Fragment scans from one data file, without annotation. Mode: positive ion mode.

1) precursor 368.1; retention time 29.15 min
206.0 999
188.0 13

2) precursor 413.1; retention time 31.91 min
281.1 999
268.2 34
267.1 23
162.0 16
385.1 13
308.8 11
400.5 11

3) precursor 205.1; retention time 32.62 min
188.0 999

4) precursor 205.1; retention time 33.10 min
188.0 999

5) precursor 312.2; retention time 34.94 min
294.8 999
162.9 52
259.0 15
132.9 11

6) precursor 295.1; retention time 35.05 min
166.0 999
120.0 194
278.1 67
162.8 33
145.0 20
277.0 19
232.1 14

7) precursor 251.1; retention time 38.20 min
121.9 999
234.1 900
104.9 521
205.1 88

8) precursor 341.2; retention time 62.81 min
323.2 999
247.2 60
135.1 44
305.1 33
324.2 32
161.1 30
120.9 25
295.3 22
165.1 21
300.2 21
211.0 20
151.1 20
223.0 19
299.1 19
267.3 18
122.9 17
187.0 17
325.0 15
341.2 14
109.1 14
147.0 14
197.0 14
149.1 13
137.2 12
253.2 12
111.2 11
189.0 11
250.4 11

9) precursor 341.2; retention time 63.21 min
323.2 999
247.2 53
305.2 31
299.3 26
120.9 22
109.0 22
267.3 20
147.0 19
135.0 19
179.1 16
227.2 16
281.0 15
245.1 14
211.2 13
187.0 12
107.0 12
193.0 12
295.1 12
253.2 12
279.2 11
149.1 11
157.0 10
217.1 10

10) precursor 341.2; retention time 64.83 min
323.2 999
247.2 76
121.0 54
305.2 46
135.0 36
108.9 33
161.1 31
283.0 26
149.1 25
147.1 24
241.0 23
151.1 21
189.0 21
173.1 20
300.0 20
123.2 19
185.1 19
203.0 18
175.0 17
295.1 16
341.2 16
217.2 16
299.1 15
193.2 15
297.0 15
201.0 14
143.0 14
211.1 14
231.0 13
333.0 13
223.1 13
257.1 13
320.4 12
159.2 12
205.3 12
287.2 12

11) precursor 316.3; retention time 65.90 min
298.3 999
280.3 591
262.2 41
263.3 30
245.3 27
123.1 24
233.3 24
267.1 24
299.2 24
251.1 23
109.0 21
250.2 19
242.3 17
151.0 16
219.3 16
237.3 16
239.1 15
94.9 14
285.1 14
268.3 14
281.4 14
221.1 14
121.0 12
133.1 11

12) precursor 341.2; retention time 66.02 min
323.2 999
247.3 49
121.0 46
135.1 29
305.4 28
109.1 26
295.1 26
161.1 24
253.3 23
341.2 23
149.0 21
123.0 18
147.0 17
170.9 14
165.1 13
193.0 12
233.1 12
107.0 12
217.2 12
287.4 11
239.3 11
173.1 11
191.4 11
211.1 11
133.1 10
231.2 10
267.1 10
187.2 10
299.5 10

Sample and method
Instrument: LTQ-FT
